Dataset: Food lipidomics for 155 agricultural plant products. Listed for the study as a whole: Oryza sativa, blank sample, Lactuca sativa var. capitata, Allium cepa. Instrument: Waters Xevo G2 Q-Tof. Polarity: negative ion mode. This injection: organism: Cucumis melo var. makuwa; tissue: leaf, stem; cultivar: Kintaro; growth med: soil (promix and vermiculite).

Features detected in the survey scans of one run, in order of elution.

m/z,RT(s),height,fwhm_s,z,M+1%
666.608,329,5.5e2,6,-,-
493.463,329,4.2e2,4,-,-
693.439,329,5.1e2,3,-,-
672.471,329,4.4e2,3,-,-
884.665,329,3.7e2,4,-,-
477.435,329,2.6e2,4,-,-
320.721,329,5.1e2,3,-,-
797.592,329,5.0e2,3,-,-
1001.726,329,3.5e2,2,-,-
1077.728,330,5.6e2,4,1,78
766.627,330,7.3e2,4,-,-
955.525,330,5.0e2,3,-,-
885.643,330,3.5e2,4,-,-
720.457,331,6.0e2,3,-,-
895.680,331,4.9e2,5,-,-
693.457,331,3.6e2,3,-,-
1049.725,331,2.9e2,6,-,-
136.049,331,2.2e2,8,-,-
623.467,331,7.0e2,3,-,-
954.655,331,5.5e2,4,-,-
802.556,331,3.7e2,4,-,-
800.555,331,2.6e2,6,-,-
1050.743,331,2.5e2,2,-,-
858.693,332,4.2e2,3,-,-
134.895,332,2.5e2,8,-,-
895.656,333,7.7e2,6,-,-
477.433,333,3.8e2,10,-,-
1036.562,333,3.0e2,5,-,-
1011.562,334,4.7e2,6,1,79
1049.513,334,4.4e2,6,-,-
481.468,334,4.2e2,3,-,-
144.881,334,4.1e2,10,-,-
958.543,334,3.9e2,6,-,-
1016.552,334,3.7e2,7,-,-
1002.550,334,3.1e2,5,-,-
1008.553,334,3.0e2,5,-,-
199.806,335,5.6e2,5,-,-
1003.549,335,5.2e2,9,-,-
1009.548,335,3.1e2,3,-,-
1026.570,335,2.6e2,4,-,-
322.714,335,2.5e2,8,-,-
986.546,335,2.2e2,3,-,-
1005.529,336,7.8e2,5,-,-
180.841,336,7.4e2,35,-,-
961.542,336,5.1e2,5,1,59
1012.544,336,4.4e2,6,-,-
1007.531,336,4.0e2,6,-,-
572.491,336,3.7e2,6,-,-
532.455,336,3.5e2,5,-,-
219.846,336,3.1e2,5,-,-
1037.451,336,2.9e2,4,-,-
1031.582,336,2.3e2,7,-,-
1071.383,336,2.2e2,5,-,-
993.549,336,2.2e2,6,1,62
996.564,337,6.5e2,4,-,-
930.506,337,6.4e2,3,-,-
869.595,337,3.5e2,6,-,-
967.535,337,3.4e2,5,1,70
1034.573,337,3.4e2,5,-,-
1075.594,337,1.9e2,6,-,-
685.612,338,6.9e2,3,-,-
693.441,338,3.2e2,7,-,-
894.645,338,2.3e2,5,-,-
624.485,338,4.4e2,4,-,-
638.596,339,7.0e2,4,-,-
828.570,339,5.4e2,6,-,-
148.052,339,2.3e2,8,-,-
1055.739,340,7.4e2,5,-,-
952.519,340,3.0e2,12,-,-
855.641,341,6.2e2,6,1,63
950.727,341,3.0e2,6,-,-
144.884,342,2.7e2,10,-,-
976.737,343,6.8e2,10,1,80
779.591,343,6.1e2,6,-,-
859.480,343,2.1e2,8,-,-
560.480,344,6.8e2,5,-,-
870.624,344,5.1e2,9,-,-
797.613,344,4.6e2,8,-,-
953.528,344,3.5e2,5,-,-
671.462,345,7.0e2,9,-,-
955.723,346,5.2e2,7,-,-
827.618,346,4.7e2,8,-,-
954.731,346,3.3e2,5,-,-
121.042,346,2.7e2,5,-,-
970.678,347,4.1e2,4,-,-
930.729,347,4.1e2,4,-,-
574.483,347,3.8e2,6,-,-
985.722,347,3.4e2,5,-,-
130.041,347,2.8e2,7,-,-
694.459,347,2.7e2,4,-,-
134.893,347,2.2e2,4,-,-
107.026,347,2.0e2,10,-,-
219.843,348,4.1e2,6,-,-
981.721,348,3.9e2,7,-,-
127.049,348,2.3e2,3,-,-
106.044,348,2.2e2,6,-,-
923.598,349,2.7e2,4,-,-
693.453,350,5.2e2,11,-,-
197.811,351,4.6e2,3,-,-
872.636,351,4.3e2,2,-,-
910.599,351,3.6e2,4,-,-
982.730,351,2.9e2,4,-,-
671.473,351,7.3e2,4,-,-
924.568,351,4.3e2,2,-,-
767.426,351,3.3e2,2,-,-
134.033,351,2.7e2,3,-,-
888.640,351,2.2e2,2,-,-
670.461,351,5.2e2,5,-,-
909.594,351,2.9e2,5,-,-
925.538,351,2.0e2,1,-,-
545.456,352,3.7e2,3,-,-
219.848,352,3.7e2,3,-,-
940.539,352,4.1e2,2,1,28
860.662,352,3.9e2,4,-,-
101.934,352,3.6e2,3,-,-
954.528,352,3.0e2,4,-,-
952.509,352,2.8e2,6,-,-
195.811,352,6.0e2,5,-,-
800.620,352,5.2e2,3,-,-
1003.736,352,2.5e2,3,-,-
901.696,352,2.4e2,1,-,-
909.617,353,3.0e2,1,-,-
802.567,353,2.7e2,5,-,-
106.040,353,1.9e2,3,-,-
940.696,353,6.6e2,9,-,-
1080.741,353,6.4e2,4,-,-
876.652,353,2.7e2,2,-,-
1079.725,353,4.8e2,2,-,-
716.616,353,3.4e2,2,-,-
123.054,353,2.4e2,2,-,-
767.653,353,2.2e2,4,-,-
840.577,353,4.3e2,2,-,-
695.469,353,4.1e2,2,-,-
917.692,353,3.1e2,2,-,-
575.496,354,5.5e2,2,-,-
882.579,354,3.5e2,2,-,-
1081.740,354,2.3e2,2,-,-
691.438,354,4.9e2,8,-,-
869.609,354,3.6e2,2,-,-
981.707,354,3.2e2,2,-,-
900.714,354,7.2e2,2,-,-
913.684,354,2.9e2,3,-,-
870.632,354,5.2e2,4,1,77
1014.697,354,2.7e2,1,-,-
1055.755,354,2.3e2,6,-,-
697.470,354,2.2e2,4,-,-
683.639,355,5.5e2,2,-,-
895.668,355,4.6e2,4,-,-
671.457,355,4.2e2,3,-,-
672.476,355,3.1e2,11,-,-
221.844,355,2.7e2,4,-,-
673.475,355,2.2e2,3,-,-
896.658,355,5.2e2,4,-,-
299.199,355,7.1e2,5,-,-
670.449,355,4.5e2,8,-,-
843.624,355,3.6e2,2,-,-
496.487,355,2.9e2,9,-,-
952.733,355,2.9e2,4,1,49
142.883,355,2.7e2,5,-,-
856.612,355,2.6e2,5,-,-
953.514,355,2.6e2,2,-,-
917.714,355,3.8e2,3,-,-
763.594,355,2.8e2,3,-,-
159.976,355,2.7e2,2,-,-
485.280,355,2.1e2,5,-,-
889.675,356,7.8e2,5,-,-
852.699,356,6.4e2,4,-,-
950.661,356,4.8e2,4,-,-
876.625,356,3.1e2,3,-,-
854.622,356,6.6e2,5,1,56
749.649,356,5.0e2,4,-,-
547.471,356,4.4e2,4,-,-
951.513,356,4.3e2,4,-,-
1012.684,356,3.2e2,3,-,-
197.809,357,7.7e2,6,-,-
855.619,357,5.5e2,4,-,-
925.688,357,4.9e2,4,-,-
916.703,357,4.2e2,5,-,-
750.655,357,3.9e2,3,-,-
171.064,357,2.3e2,4,-,-
939.534,358,5.2e2,4,-,-
1030.746,358,3.8e2,5,-,-
902.670,358,2.8e2,4,-,-
1056.736,358,2.1e2,6,-,-
913.673,358,2.0e2,5,-,-
875.646,359,7.6e2,7,1,25
886.679,359,4.8e2,4,-,-
695.464,359,4.3e2,8,-,-
514.505,359,4.1e2,3,-,-
136.053,359,3.2e2,4,-,-
1090.753,359,2.5e2,5,-,-
922.685,360,6.2e2,3,1,63
195.810,360,4.5e2,6,-,-
916.684,360,2.7e2,2,-,-
101.934,360,2.1e2,3,-,-
780.602,360,5.6e2,3,1,68
671.466,360,5.1e2,11,-,-
691.424,360,4.2e2,5,-,-
199.805,360,2.5e2,8,-,-
792.599,360,2.1e2,3,-,-
922.704,360,7.6e2,7,-,-
747.488,360,5.7e2,5,-,-
299.203,361,5.9e2,6,-,-
846.658,361,3.2e2,5,-,-
322.714,361,2.3e2,5,-,-
123.053,361,1.9e2,4,-,-
802.555,361,2.7e2,8,-,-
983.711,362,3.6e2,9,-,-
651.503,362,3.2e2,4,-,-
748.493,362,2.6e2,4,-,-
515.506,363,3.6e2,5,-,-
911.610,363,3.6e2,7,-,-
1045.734,364,2.2e2,6,-,-
872.674,364,1.9e2,5,-,-
696.466,364,2.0e2,5,-,-
954.719,365,3.9e2,8,-,-
142.883,365,3.1e2,8,-,-
1054.786,365,3.0e2,3,-,-
747.610,365,3.0e2,4,-,-
927.564,365,3.7e2,5,-,-
868.603,365,3.4e2,4,-,-
1053.767,365,2.2e2,5,-,-
505.465,366,4.7e2,4,-,-
695.470,366,4.0e2,6,-,-
162.836,366,3.0e2,3,-,-
599.528,366,7.0e2,5,1,50
803.568,366,3.3e2,4,-,-
820.616,366,2.8e2,5,-,-
195.812,367,6.2e2,6,-,-
704.620,367,5.3e2,5,-,-
137.009,367,2.3e2,6,-,-
257.818,367,2.2e2,4,-,-
703.621,368,7.3e2,3,-,-
667.635,368,4.7e2,2,-,-
144.881,368,4.4e2,5,-,-
742.649,368,3.1e2,4,-,-
1057.776,368,5.6e2,3,-,-
957.710,368,5.6e2,3,1,39
1031.757,368,2.7e2,5,-,-
123.058,368,2.5e2,7,-,-
954.539,368,2.0e2,6,-,-
691.434,369,5.5e2,6,-,-
695.485,369,2.6e2,4,-,-
221.846,369,2.0e2,5,-,-
1440.918,369,4.0e2,5,-,-
121.040,369,2.8e2,3,-,-
913.713,371,4.0e2,3,-,-
902.672,371,2.0e2,4,-,-
1066.740,371,4.3e2,3,1,63
694.634,371,2.6e2,4,-,-
110.041,371,2.4e2,4,-,-
912.624,371,2.2e2,3,-,-
876.661,371,7.0e2,5,-,-
725.654,371,6.1e2,2,-,-
221.841,372,2.2e2,4,-,-
807.620,372,7.3e2,3,-,-
937.543,372,5.4e2,6,-,-
1006.775,372,3.4e2,3,-,-
124.052,372,2.2e2,2,-,-
195.811,373,6.9e2,2,-,-
793.657,373,4.6e2,3,-,-
939.535,373,3.6e2,2,1,58
742.634,373,3.1e2,3,-,-
839.636,373,2.0e2,2,-,-
691.445,373,5.1e2,4,-,-
806.610,373,3.8e2,2,-,-
714.623,373,3.6e2,5,-,-
715.616,373,2.3e2,2,-,-
1440.920,373,5.2e2,2,1,61
808.615,373,3.9e2,2,-,-
822.633,373,2.7e2,1,-,-
897.659,373,4.0e2,2,-,-
741.635,373,3.7e2,4,-,-
838.635,373,2.8e2,2,-,-
197.809,374,7.7e2,13,-,-
806.625,374,6.2e2,3,-,-
1031.761,374,3.6e2,4,-,-
694.461,374,3.4e2,2,-,-
903.679,374,3.1e2,1,-,-
792.683,374,3.0e2,4,-,-
671.461,374,6.0e2,8,-,-
506.470,374,3.7e2,4,-,-
133.040,374,2.0e2,2,-,-
959.735,374,6.9e2,3,-,-
1439.899,374,6.4e2,6,-,-
762.591,374,5.5e2,4,-,-
588.516,374,4.6e2,3,-,-
159.975,374,2.7e2,2,-,-
1439.928,374,4.2e2,2,-,-
877.654,374,4.0e2,7,-,-
763.607,374,3.1e2,2,-,-
875.667,374,2.5e2,2,-,-
914.677,375,3.4e2,3,-,-
142.882,375,2.8e2,5,-,-
952.513,375,2.3e2,1,-,-
693.457,375,5.9e2,5,-,-
946.759,375,4.1e2,2,-,-
961.723,375,6.5e2,3,-,-
934.715,375,7.5e2,2,1,56
670.454,375,4.7e2,2,-,-
887.692,376,4.6e2,5,-,-
695.471,376,4.0e2,6,-,-
320.721,376,3.2e2,2,-,-
1092.765,376,3.0e2,2,-,-
871.644,376,3.0e2,2,-,-
945.734,376,5.6e2,2,-,-
505.467,376,5.5e2,3,-,-
602.526,376,2.7e2,2,-,-
1440.930,376,5.0e2,2,-,-
868.618,376,4.9e2,3,-,-
748.618,376,3.7e2,3,-,-
950.625,376,2.6e2,1,-,-
749.611,376,2.6e2,2,-,-
960.730,376,3.6e2,3,-,-
951.518,376,2.7e2,1,-,-
795.633,376,2.5e2,2,-,-
732.453,376,2.2e2,2,-,-
124.051,377,3.3e2,2,-,-
219.843,377,3.8e2,3,-,-
697.474,377,3.1e2,3,-,-
762.605,377,2.6e2,2,-,-
899.718,377,2.0e2,2,-,-
934.714,377,3.7e2,2,-,-
871.562,377,3.2e2,2,-,-
915.662,377,2.9e2,2,-,-
939.554,377,2.6e2,2,-,-
322.713,377,2.3e2,2,-,-
601.523,377,6.8e2,5,-,-
938.534,377,4.6e2,5,-,-
875.653,377,3.8e2,2,-,-
937.620,377,3.6e2,2,-,-
1058.718,377,3.4e2,2,-,-
902.655,377,2.6e2,2,-,-
159.977,377,2.2e2,4,-,-
749.623,377,2.0e2,2,-,-
888.696,377,1.9e2,1,-,-
826.638,378,3.5e2,2,-,-
744.621,378,3.1e2,2,-,-
106.041,378,2.6e2,3,-,-
127.050,378,2.6e2,2,-,-
694.443,378,2.5e2,3,-,-
938.623,378,2.5e2,3,-,-
257.820,378,2.4e2,2,-,-
842.656,378,5.7e2,4,-,-
692.438,379,3.5e2,1,-,-
199.805,379,4.2e2,2,-,-
938.551,379,3.2e2,2,-,-
187.944,379,2.2e2,7,-,-
299.201,379,5.8e2,3,-,-
695.471,379,4.8e2,3,-,-
968.726,379,3.3e2,3,-,-
101.933,379,2.6e2,4,-,-
696.464,380,2.6e2,4,-,-
903.672,380,2.4e2,3,-,-
868.620,380,4.9e2,2,-,-
322.715,380,3.3e2,5,-,-
1440.903,380,2.8e2,1,-,-
123.056,380,2.5e2,10,-,-
159.974,380,2.2e2,2,-,-
195.811,380,7.6e2,10,-,-
691.436,380,5.0e2,5,-,-
106.044,381,3.6e2,2,-,-
692.429,381,3.3e2,2,-,-
1439.896,381,3.9e2,4,-,-
868.605,381,3.6e2,5,-,-
134.034,381,2.1e2,3,-,-
886.685,382,6.7e2,3,-,-
746.643,382,5.3e2,4,-,-
1058.756,382,5.2e2,4,1,35
692.454,382,2.6e2,3,-,-
1048.748,382,3.1e2,3,-,-
519.480,382,2.1e2,3,-,-
695.461,382,5.0e2,3,-,-
144.879,382,4.8e2,3,-,-
727.669,382,4.9e2,2,-,-
121.043,382,4.3e2,3,-,-
870.641,382,3.4e2,2,-,-
744.662,382,2.1e2,3,-,-
120.059,382,2.1e2,4,-,-
1055.793,382,2.0e2,3,1,77
670.457,383,6.4e2,6,-,-
887.683,383,2.4e2,2,-,-
136.054,383,3.5e2,2,-,-
757.674,383,2.9e2,4,-,-
951.527,383,2.4e2,2,-,-
322.722,383,2.2e2,3,-,-
672.467,383,4.5e2,10,-,-
939.528,383,2.3e2,3,-,-
773.665,384,6.5e2,4,-,-
716.632,384,5.5e2,1,-,-
1057.766,384,4.5e2,2,-,-
1444.931,384,3.4e2,3,-,-
106.040,384,3.1e2,3,-,-
324.710,384,2.9e2,1,-,-
144.883,384,3.5e2,4,-,-
756.442,384,2.5e2,2,-,-
914.667,384,2.1e2,2,-,-
911.702,384,1.9e2,2,-,-
873.692,384,1.9e2,3,-,-
159.977,384,2.8e2,3,-,-
